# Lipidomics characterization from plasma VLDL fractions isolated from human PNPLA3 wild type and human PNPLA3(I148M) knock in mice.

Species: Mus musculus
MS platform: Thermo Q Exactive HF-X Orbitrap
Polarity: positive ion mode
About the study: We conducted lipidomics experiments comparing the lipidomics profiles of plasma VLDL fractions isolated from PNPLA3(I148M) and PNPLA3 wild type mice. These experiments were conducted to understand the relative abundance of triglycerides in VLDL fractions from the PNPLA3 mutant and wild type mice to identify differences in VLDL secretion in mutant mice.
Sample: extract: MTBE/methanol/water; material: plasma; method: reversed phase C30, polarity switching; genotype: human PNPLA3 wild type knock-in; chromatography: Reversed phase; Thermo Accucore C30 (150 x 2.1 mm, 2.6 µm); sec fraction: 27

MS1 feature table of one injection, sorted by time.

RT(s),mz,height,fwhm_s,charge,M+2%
1408,301.126,1.9e5,130,-,-
1409,309.154,1.8e5,17,-,-
1410,207.149,1.8e5,35,-,-
1412,210.099,1.8e5,30,-,-
1412,309.203,1.7e5,18,-,-
1413,518.260,2.0e5,46,-,-
1414,946.917,5.6e5,9,1,-
1414,938.009,2.5e5,149,-,-
1414,694.690,1.7e5,24,-,-
1415,1126.121,3.7e5,175,-,-
1415,1077.162,2.3e5,148,-,-
1415,908.974,2.2e5,88,-,-
1415,496.385,1.7e5,11,-,-
1415,406.329,4.2e5,136,-,-
1415,469.393,2.3e5,36,-,-
1415,537.506,2.0e5,9,-,-
1415,373.183,1.9e5,32,-,-
1416,320.256,2.1e5,66,-,-
1416,249.133,1.9e5,18,-,-
1417,327.008,1.8e5,5,-,-
1417,440.314,1.7e5,13,-,-
1418,356.285,2.1e5,49,-,-
1418,757.694,1.8e5,74,-,-
1418,549.482,1.8e5,13,-,-
1418,329.157,1.7e5,18,-,-
1419,258.156,1.7e5,20,-,-
1419,309.154,1.7e5,12,-,-
1420,266.173,3.2e5,137,-,-
1421,321.264,2.0e5,25,-,-
1422,344.176,4.0e5,137,-,-
1422,360.324,2.1e5,89,-,-
1423,920.901,7.0e5,12,1,-
1423,524.368,1.7e5,27,-,-
1423,1182.186,2.0e5,28,-,-
1423,212.176,1.8e5,13,-,-
1423,267.144,1.7e5,56,-,-
1424,739.573,4.5e5,135,-,-
1424,359.168,3.8e5,183,-,-
1424,272.155,3.2e5,150,-,-
1424,242.125,1.8e5,9,-,-
1424,475.394,1.7e5,18,-,-
1425,744.675,1.9e5,10,-,-
1425,257.136,1.7e5,15,-,-
1426,748.525,2.9e5,148,-,-
1426,1183.187,2.0e5,34,-,-
1426,477.478,1.7e5,20,-,-
1427,294.155,1.9e5,35,-,-
1427,990.867,1.7e5,24,-,-
1429,215.079,4.9e5,141,-,-
1429,235.130,1.9e5,54,-,-
1430,729.657,3.9e5,196,-,-
1430,430.364,1.9e5,47,-,-
1430,240.145,1.9e5,54,-,-
1431,291.254,2.1e5,39,-,-
1431,1096.108,2.0e5,9,-,-
1431,224.934,1.8e5,47,-,-
1431,432.281,1.7e5,35,-,-
1431,496.385,1.7e5,17,-,-
1432,1084.075,1.7e5,10,-,-
1432,272.186,1.7e5,10,-,-
1433,212.176,1.8e5,11,-,-
1433,969.995,1.8e5,8,-,-
1433,338.217,1.7e5,27,-,-
1434,573.901,4.7e5,9,-,-
1434,268.102,3.0e5,176,-,-
1434,814.715,2.9e5,134,-,-
1434,261.242,1.9e5,77,-,-
1435,894.885,5.3e5,8,1,-
1435,308.243,2.2e5,77,-,-
1435,249.156,2.1e5,57,-,-
1435,372.280,1.9e5,41,-,-
1435,263.187,1.7e5,19,-,-
1436,1155.156,2.5e5,174,-,-
1436,452.358,1.9e5,10,-,-
1436,735.639,1.7e5,8,-,-
1437,266.148,2.2e5,66,-,-
1437,309.130,2.2e5,93,-,-
1437,279.158,1.8e5,37,-,-
1437,1040.047,1.8e5,14,-,-
1437,1183.187,1.7e5,5,-,-
1437,705.591,2.5e5,135,-,-
1438,248.187,2.5e5,163,-,-
1438,211.097,1.8e5,24,-,-
1438,224.934,1.8e5,5,-,-
1439,517.257,5.2e5,138,-,-
1439,374.303,4.8e5,138,-,-
1439,283.187,1.8e5,59,-,-
1440,243.157,1.8e5,49,-,-
1441,311.256,1.9e5,77,-,-
1441,1078.166,1.8e5,10,-,-
1442,483.272,2.1e5,136,-,-
1442,1068.079,2.0e5,24,-,-
1442,210.085,1.7e5,14,-,-
1443,313.117,2.6e5,151,-,-
1443,204.160,1.9e5,91,-,-
1443,207.149,1.9e5,40,-,-
1444,591.565,1.9e5,17,-,-
1444,694.690,1.7e5,9,-,-
1444,220.106,2.0e5,62,-,-
1444,743.678,1.8e5,40,-,-
1444,577.570,1.8e5,14,-,-
1444,240.153,1.7e5,26,-,-
1445,722.590,5.8e5,133,-,-
1445,765.720,2.3e5,116,-,-
1445,345.189,2.1e5,86,-,-
1445,518.260,2.0e5,63,-,-
1445,432.281,2.0e5,5,-,-
1445,249.133,1.8e5,9,-,-
1445,1096.109,1.8e5,12,-,-
1446,760.667,6.5e5,137,-,-
1446,409.312,4.3e5,138,-,-
1446,766.718,3.0e5,137,-,-
1446,406.293,2.2e5,104,-,-
1446,295.249,2.1e5,106,-,-
1446,278.269,2.0e5,34,-,-
1446,1183.186,2.0e5,10,-,-
1446,329.157,1.9e5,48,-,-
1447,1100.094,2.2e5,74,-,-
1447,293.209,1.8e5,13,-,-
1447,378.321,1.7e5,22,-,-
1448,859.762,1.9e5,40,-,-
1448,547.289,1.8e5,78,-,-
1448,1071.940,1.7e5,3,-,-
1449,337.105,3.8e5,149,-,-
1449,215.176,2.1e5,148,-,-
1449,477.478,1.8e5,15,-,-
1449,263.112,1.8e5,6,-,-
1449,830.710,1.8e5,18,-,-
1450,571.462,2.1e5,112,-,-
1451,786.685,5.5e5,137,-,-
1451,230.175,1.7e5,17,-,-
1451,537.506,1.7e5,37,-,-
1451,370.355,2.1e5,10,-,-
1451,419.315,1.8e5,26,-,-
1452,658.511,2.0e5,10,-,-
1453,235.118,1.9e5,9,-,-
1454,453.325,1.8e5,59,-,-
1454,277.202,1.7e5,36,-,-
1455,294.155,2.0e5,29,-,-
1456,392.314,4.2e5,138,-,-
1456,986.890,3.4e5,139,-,-
1456,752.521,2.4e5,147,-,-
1457,1182.184,2.3e5,24,-,-
1457,408.332,2.1e5,45,-,-
1457,308.243,2.0e5,67,-,-
1457,304.121,1.9e5,72,-,-
1457,224.935,1.8e5,16,-,-
1457,743.677,1.7e5,12,-,-
1458,730.658,1.8e5,6,-,-
1458,210.085,2.0e5,25,-,-
1458,338.217,1.7e5,23,-,-
1459,787.689,2.6e5,69,-,-
1459,209.165,2.0e5,8,-,-
1459,214.180,1.7e5,24,-,-
1460,276.107,4.3e5,178,-,-
1460,719.650,2.1e5,52,-,-
1460,354.285,2.0e5,9,-,-
1460,948.930,1.9e5,11,-,-
1462,455.378,3.2e5,148,-,-
1462,509.475,1.9e5,24,-,-
1462,335.219,1.9e5,12,-,-
1463,1044.031,2.0e5,38,-,-
1464,1013.996,1.8e5,26,-,-
1465,549.482,1.7e5,52,-,-
1467,255.106,1.0e6,140,-,-
1468,705.639,6.4e5,136,-,-
1469,415.211,3.3e5,150,-,-
1469,281.172,1.7e5,14,-,-
1469,212.176,1.7e5,16,-,-
1470,248.124,2.3e5,128,-,-
1471,310.235,6.6e5,138,-,-
1471,421.352,2.4e5,47,-,-
1471,327.178,1.9e5,85,-,-
1471,321.166,1.8e5,10,-,-
1472,966.042,3.2e5,151,-,-
1472,341.112,2.4e5,153,-,-
1472,679.635,2.1e5,110,-,-
1472,680.579,3.9e5,96,-,-
1473,234.097,7.7e5,160,-,-
1473,268.110,6.6e5,242,-,-
1473,262.050,2.7e5,178,-,-
1473,365.136,2.4e5,148,-,-
1473,1068.078,2.1e5,37,-,-
1473,267.144,2.0e5,42,-,-
1473,310.112,1.7e5,10,-,-
1474,1006.861,1.0e6,137,-,-
1474,213.110,4.5e5,146,-,-
1474,432.238,2.1e5,46,-,-
1474,313.996,1.9e5,94,-,-
1474,605.600,1.8e5,6,-,-
1474,743.678,1.7e5,11,-,-
1475,250.178,9.7e5,138,-,-
1475,994.074,3.7e5,139,-,-
1475,341.157,2.0e5,139,-,-
1475,494.477,1.9e5,19,-,-
1475,263.187,1.8e5,46,-,-
1475,735.639,1.8e5,32,-,-
1476,413.266,4.0e5,140,-,-
1476,388.254,2.9e5,109,-,-
1476,659.604,2.8e5,122,-,-
1476,787.688,2.5e5,26,-,-
1476,990.866,2.0e5,53,-,-
1476,252.145,1.7e5,14,-,-
1477,227.114,7.6e5,205,-,-
1477,202.144,4.2e5,194,-,-
1477,1007.865,3.9e5,136,-,-
1477,761.670,3.2e5,135,-,-
1477,231.120,2.5e5,140,-,-
1477,291.254,2.3e5,78,-,-
1477,469.394,2.1e5,20,-,-
1477,343.246,1.9e5,24,-,-
1477,577.570,1.9e5,25,-,-
1477,453.398,1.8e5,8,-,-
1478,299.110,4.5e5,142,-,-
1478,269.065,4.4e5,151,-,-
1478,265.127,2.5e5,141,-,-
1478,444.324,2.0e5,60,-,-
1478,830.710,2.0e5,35,-,-
1478,658.511,1.8e5,24,-,-
1479,709.614,5.2e5,136,-,-
1479,229.105,1.7e5,42,-,-
1479,240.108,2.1e5,129,-,-
1479,432.238,2.0e5,10,-,-
1480,376.319,5.6e5,139,-,-
1480,279.106,4.1e5,180,-,-
1480,263.082,2.2e5,134,-,-
1480,279.144,2.0e5,151,-,-
1480,281.234,1.9e5,14,-,-
1481,740.578,2.2e5,45,-,-
1482,443.183,4.4e5,136,-,-
1482,210.085,2.2e5,11,-,-
1482,311.256,2.1e5,42,-,-
1482,669.629,1.9e5,42,-,-
1482,214.180,1.7e5,4,-,-
1482,370.355,1.7e5,7,-,-
1482,251.125,1.7e5,17,-,-
1483,751.633,2.7e5,111,-,-
1483,213.171,1.8e5,39,-,-
1484,1071.061,5.1e5,175,-,-
1486,373.183,2.1e5,89,-,-
1487,294.155,2.4e5,31,-,-
1487,224.936,1.7e5,20,-,-
1488,546.286,4.7e5,151,-,-
1488,338.217,1.9e5,38,-,-
1488,271.176,1.8e5,17,-,-
1488,293.209,1.7e5,7,-,-
1488,496.385,1.7e5,20,-,-
1488,466.376,1.7e5,10,-,-
1490,360.324,2.0e5,5,-,-
1491,477.478,2.0e5,41,-,-
1491,432.281,1.8e5,45,-,-
1491,1071.940,1.8e5,4,-,-
1491,509.475,1.7e5,22,-,-
1492,688.640,5.0e5,137,-,-
1492,1022.104,3.5e5,93,-,-
1493,908.974,2.2e5,32,-,-
1493,407.335,1.7e5,14,-,-
1493,254.094,5.7e5,152,-,-
1493,210.099,1.8e5,67,-,-
1494,1049.133,3.3e5,148,-,-
1494,726.612,3.2e5,135,-,-
1494,540.448,2.3e5,135,-,-
1494,332.149,1.9e5,24,-,-
1495,425.287,2.1e5,101,-,-
1495,469.393,1.9e5,13,-,-
1495,257.136,1.8e5,60,-,-
1497,1099.093,4.2e5,191,-,-
1497,444.324,1.9e5,26,-,-
1498,215.125,8.1e5,148,-,-
1498,283.080,3.8e5,171,-,-
1498,1127.124,3.7e5,175,-,-
1498,667.663,1.9e5,41,-,-
1498,261.242,1.9e5,45,-,-
1499,219.145,2.8e5,41,-,-
1499,740.702,2.2e5,92,-,-
1499,341.193,2.0e5,60,-,-
1499,224.935,1.8e5,29,-,-
1499,432.238,1.8e5,25,-,-
1499,245.136,1.7e5,27,-,-
1499,240.153,1.7e5,25,-,-
1500,217.120,2.0e5,57,-,-
1500,571.461,1.7e5,15,-,-
1500,437.193,2.8e5,137,-,-
1500,430.364,2.0e5,31,-,-
1500,212.176,1.9e5,31,-,-
1500,658.511,1.9e5,18,-,-
1500,432.280,1.8e5,5,-,-
1501,248.135,2.7e5,150,-,-
1501,452.358,1.9e5,59,-,-
1501,365.155,1.7e5,4,-,-
1502,993.071,5.1e5,152,-,-
1502,685.436,3.2e5,137,-,-
1502,1072.063,2.5e5,102,-,-
1502,278.160,1.9e5,17,-,-
1503,787.687,2.3e5,19,-,-
1504,573.901,2.5e5,8,-,-
1504,384.347,1.9e5,13,-,-
1504,1100.094,1.9e5,17,-,-
1504,668.618,1.7e5,15,-,-
1505,1021.102,3.9e5,149,-,-
1505,540.448,2.1e5,17,-,-
1505,360.324,1.8e5,20,-,-
1505,257.114,1.7e5,10,-,-
1505,293.197,1.7e5,6,-,-
1506,285.131,9.5e5,154,1,-
1506,679.576,7.5e5,137,-,-
1506,287.147,2.6e5,43,-,-
1506,421.352,2.6e5,33,-,-
1506,686.655,1.7e5,41,-,-
1506,524.368,1.7e5,16,-,-
1507,339.139,4.9e5,181,-,-
1507,989.863,3.1e5,104,-,-
1507,270.142,2.4e5,140,-,-
1507,744.675,2.3e5,83,-,-
1507,765.720,1.9e5,16,-,-
1507,719.650,2.3e5,40,-,-
1507,313.996,1.7e5,15,-,-
1508,246.128,5.3e5,181,-,-
1509,743.678,2.4e5,35,-,-
1509,320.256,2.0e5,21,-,-
1509,990.865,1.9e5,11,-,-
1509,518.260,1.8e5,16,-,-
1510,220.106,1.8e5,28,-,-
1512,1042.025,4.2e5,177,-,-
1512,1044.032,1.7e5,15,-,-
1513,770.690,3.5e5,138,-,-
1513,340.332,2.3e5,104,-,-
1513,248.124,1.8e5,7,-,-
1514,275.123,7.2e5,140,-,-
1514,409.198,2.4e5,135,-,-
1514,547.289,1.8e5,55,-,-
1515,283.224,3.4e5,141,-,-
1515,658.511,1.9e5,10,-,-
1515,440.314,1.9e5,18,-,-
1515,432.281,1.8e5,11,-,-
1515,571.461,1.7e5,14,-,-
1516,207.085,4.0e5,140,-,-
1516,311.256,2.0e5,12,-,-
1516,257.136,1.7e5,7,-,-
1517,341.266,5.2e5,126,-,-
1517,369.298,2.7e5,59,-,-
1517,261.196,2.1e5,136,-,-
1518,277.141,4.6e5,41,-,-
1518,297.122,4.3e5,46,-,-
1518,239.080,4.0e5,7,-,-
1518,343.224,2.8e5,31,-,-
1519,253.127,7.7e5,156,-,-
1519,226.191,6.3e5,9,-,-
1519,261.131,6.3e5,13,-,-
1519,295.213,5.0e5,14,-,-
1519,240.108,3.8e5,10,-,-
1519,309.228,3.4e5,26,-,-
1519,413.324,3.2e5,4,-,-
1519,385.293,3.2e5,11,-,-
1519,281.159,3.0e5,10,-,-
1519,241.070,2.8e5,12,-,-
1519,305.157,2.6e5,11,-,-
1519,251.125,2.6e5,24,-,-
1519,271.177,2.4e5,18,-,-
1519,245.136,2.0e5,13,-,-
1519,320.146,1.9e5,7,-,-
1519,316.173,1.8e5,3,-,-
1520,213.087,9.2e5,5,-,-
1520,399.308,8.8e5,10,1,-
1520,311.144,8.2e5,6,-,-
1520,251.112,8.1e5,148,-,-
1520,255.182,8.0e5,28,-,-
1520,243.111,6.3e5,33,-,-
1520,243.182,6.1e5,12,-,-
1520,295.249,6.1e5,8,-,-
1520,255.075,5.8e5,11,-,-
1520,221.101,5.7e5,7,-,-
1520,279.182,5.6e5,9,-,-
1520,231.145,5.4e5,11,-,-
1520,415.303,5.3e5,10,-,-
1520,443.335,5.0e5,9,-,-
1520,229.166,4.7e5,29,-,-
1520,258.156,4.7e5,9,-,-
1520,243.145,4.7e5,15,-,-
1520,231.135,3.8e5,18,-,-
1520,233.078,3.6e5,161,-,-
1520,210.160,3.2e5,11,-,-
1520,276.157,3.0e5,15,-,-
1520,457.277,2.9e5,37,-,-
1520,297.192,2.7e5,14,-,-
1520,212.176,2.5e5,14,-,-
1520,429.319,2.4e5,7,-,-
1520,303.254,2.4e5,11,-,-
1520,257.071,2.4e5,14,-,-
1520,307.213,2.2e5,17,-,-
1520,257.114,2.1e5,5,-,-
1520,204.124,2.0e5,73,-,-
1520,285.167,1.0e6,11,-,-
1520,279.218,1.0e6,11,-,-
1520,279.254,1.0e6,130,-,-
1520,301.162,8.9e5,6,-,-
1520,323.145,8.6e5,9,-,-
1520,289.162,6.9e5,9,-,-
1520,293.233,6.3e5,210,-,-
1520,277.239,6.1e5,13,-,-
